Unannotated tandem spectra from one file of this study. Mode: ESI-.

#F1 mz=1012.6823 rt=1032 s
79.9796 653 / 112.9136 650 / 513.2711 690 / 523.9689 670 / 548.7269 663 / 566.7372 1000 / 584.7487 695 / 700.7351 840

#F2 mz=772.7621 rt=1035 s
55.9505 68 / 96.9696 183 / 106.9034 75 / 176.9361 95 / 194.9469 116 / 216.9303 104 / 228.9439 91 / 259.9714 70 / 424.7962 374 / 442.8091 1000 / 460.8181 700 / 478.8280 642 / 522.7744 188 / 576.8137 125 / 666.1263 89

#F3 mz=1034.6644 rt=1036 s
93.1098 449 / 115.9866 573 / 142.0921 508 / 218.2141 521 / 237.8115 516 / 265.1667 586 / 344.7997 580 / 587.9904 583 / 686.7045 1000 / 704.7183 890 / 706.0334 725 / 712.3903 735 / 898.7779 568

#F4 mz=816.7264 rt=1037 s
67.0283 254 / 96.9696 320 / 276.8245 238 / 522.5820 259 / 548.7189 450 / 566.7285 1000 / 584.7469 919 / 602.7599 958 / 628.6906 378 / 759.3525 316

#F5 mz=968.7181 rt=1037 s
121.0218 481 / 203.1140 562 / 447.1515 587 / 508.8521 558 / 576.8039 1000 / 651.0019 533 / 956.8457 703

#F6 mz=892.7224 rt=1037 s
96.9698 213 / 216.9294 188 / 224.7616 172 / 526.7463 313 / 532.1423 208 / 539.5877 266 / 541.2271 239 / 544.7522 893 / 562.7686 215 / 580.7785 427 / 598.7881 1000

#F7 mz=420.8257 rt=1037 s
50.9994 332 / 61.9879 562 / 70.0168 379 / 80.9649 1000 / 128.1628 368 / 172.0128 436 / 231.7511 459 / 251.1705 374

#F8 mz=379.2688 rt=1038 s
89.3258 726 / 89.5728 936 / 91.3519 784 / 95.4197 832 / 111.4503 1000 / 196.9371 985 / 259.9400 893 / 326.1231 930

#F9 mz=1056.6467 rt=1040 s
118.0627 839 / 140.0322 937 / 161.8282 871 / 201.7722 979 / 218.8916 821 / 336.9101 967 / 341.9688 839 / 540.4217 1000 / 816.4582 875

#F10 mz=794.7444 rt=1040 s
78.9587 107 / 96.9697 241 / 108.8692 122 / 132.8518 107 / 198.9163 149 / 211.8293 135 / 293.3604 111 / 332.9960 118 / 424.7969 206 / 446.7785 145 / 464.7896 256 / 526.7454 1000 / 539.5986 115 / 539.6836 133 / 544.7570 803 / 562.7675 652 / 580.7725 515 / 598.7874 261

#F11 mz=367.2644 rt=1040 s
149.0973 230 / 205.1600 184 / 295.3643 55 / 367.2649 1000

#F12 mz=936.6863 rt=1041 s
172.8673 423 / 195.7690 520 / 686.6873 1000 / 913.0290 521

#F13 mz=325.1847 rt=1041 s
65.9391 8 / 183.0116 11 / 236.0594 10 / 251.1643 9 / 279.1675 10 / 325.1847 1000

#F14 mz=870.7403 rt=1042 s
96.9697 770 / 102.8475 456 / 172.0279 521 / 194.9471 680 / 316.9151 489 / 412.8430 561 / 442.8100 706 / 460.8171 743 / 474.4329 530 / 478.8250 549 / 541.6907 570 / 576.8085 1000

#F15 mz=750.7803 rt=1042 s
53.0788 93 / 85.1214 87 / 96.9696 162 / 191.0402 105 / 194.9460 106 / 216.9285 219 / 318.8773 97 / 402.8164 165 / 420.8242 441 / 438.8368 418 / 456.8455 1000 / 505.2783 110

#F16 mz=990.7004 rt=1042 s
94.9853 699 / 206.8386 744 / 364.0716 900 / 528.1647 760 / 542.0248 867 / 580.7755 1000

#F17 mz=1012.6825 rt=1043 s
193.9028 486 / 291.0660 431 / 584.7494 1000 / 597.0950 500 / 620.7650 739 / 636.0292 516 / 789.0187 521 / 948.8491 530 / 982.6754 513

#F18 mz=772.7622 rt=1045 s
75.0007 72 / 78.9588 69 / 96.9697 178 / 176.9344 84 / 198.9193 76 / 257.1219 88 / 318.8761 83 / 424.7948 515 / 442.8083 1000 / 460.8193 714 / 478.8273 792 / 522.7694 99 / 540.7943 85 / 558.7973 171 / 576.8075 134 / 607.0858 85 / 721.8170 87

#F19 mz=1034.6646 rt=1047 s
101.9976 715 / 158.8653 854 / 556.2394 723 / 668.6864 1000 / 680.3873 749 / 722.7181 800 / 739.1614 722 / 788.1163 688

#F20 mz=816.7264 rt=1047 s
58.0884 208 / 67.9803 246 / 78.9586 325 / 96.9699 399 / 148.9868 285 / 164.8021 237 / 182.0529 265 / 548.7323 541 / 566.7386 548 / 584.7484 1000 / 602.7607 608 / 609.4138 319 / 646.7100 344 / 705.3702 270

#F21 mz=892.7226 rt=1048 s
96.9699 372 / 135.0393 215 / 182.8673 235 / 526.7497 297 / 544.7540 920 / 580.7747 395 / 598.7880 1000 / 683.9237 272

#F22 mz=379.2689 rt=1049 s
52.3208 289 / 61.4105 304 / 91.3242 1000 / 108.6081 423 / 122.4615 367 / 149.7648 381 / 186.1335 383

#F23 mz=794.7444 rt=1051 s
62.0476 114 / 65.0657 128 / 74.9566 135 / 96.9696 259 / 175.9414 149 / 216.9294 193 / 442.8056 258 / 460.8198 189 / 464.7907 1000 / 525.1656 148 / 526.7457 960 / 544.7572 870 / 559.1939 188 / 562.7669 698 / 580.7770 348 / 581.4609 152 / 598.7917 260 / 726.4644 155

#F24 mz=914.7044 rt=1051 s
87.8686 216 / 96.9695 459 / 235.8362 255 / 263.3190 260 / 296.0905 248 / 421.0348 237 / 566.7377 1000 / 584.7510 523 / 591.7021 260 / 600.9349 305 / 602.7596 364 / 620.7701 446 / 727.9172 279 / 774.9357 264

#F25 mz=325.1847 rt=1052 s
137.8567 11 / 183.0132 15 / 242.8640 10 / 305.7105 11 / 325.1845 1000

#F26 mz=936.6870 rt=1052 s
68.9442 474 / 90.9474 561 / 96.9703 617 / 112.1511 606 / 391.3409 547 / 473.0918 557 / 584.7457 794 / 606.0747 588 / 650.6810 780 / 668.6857 837 / 686.6992 789 / 704.6994 1000

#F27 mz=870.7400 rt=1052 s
301.1282 515 / 421.7468 536 / 460.8161 860 / 478.8279 1000 / 576.8080 815

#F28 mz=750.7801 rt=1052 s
96.9695 204 / 176.9347 119 / 187.9847 105 / 194.9469 158 / 420.8253 564 / 438.8341 485 / 456.8448 1000 / 465.8540 134 / 539.5970 144 / 569.6158 129 / 572.9859 117 / 650.6431 114

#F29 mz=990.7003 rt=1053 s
194.9469 471 / 314.0109 495 / 529.2986 412 / 544.7559 690 / 598.7899 1000 / 617.7350 439

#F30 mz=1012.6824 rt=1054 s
73.1520 444 / 73.8606 397 / 83.6180 409 / 91.3239 1000 / 96.9699 438 / 99.7453 604 / 179.1314 479 / 629.5500 687

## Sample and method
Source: Homo sapiens
Instrument: Thermo Q Exactive Orbitrap
Method: negative polarity, reversed-phase C18
Extract: butanol-methanol (1:1)
Material: LNCaP AI cells
Strain: LNCaP AI
Sample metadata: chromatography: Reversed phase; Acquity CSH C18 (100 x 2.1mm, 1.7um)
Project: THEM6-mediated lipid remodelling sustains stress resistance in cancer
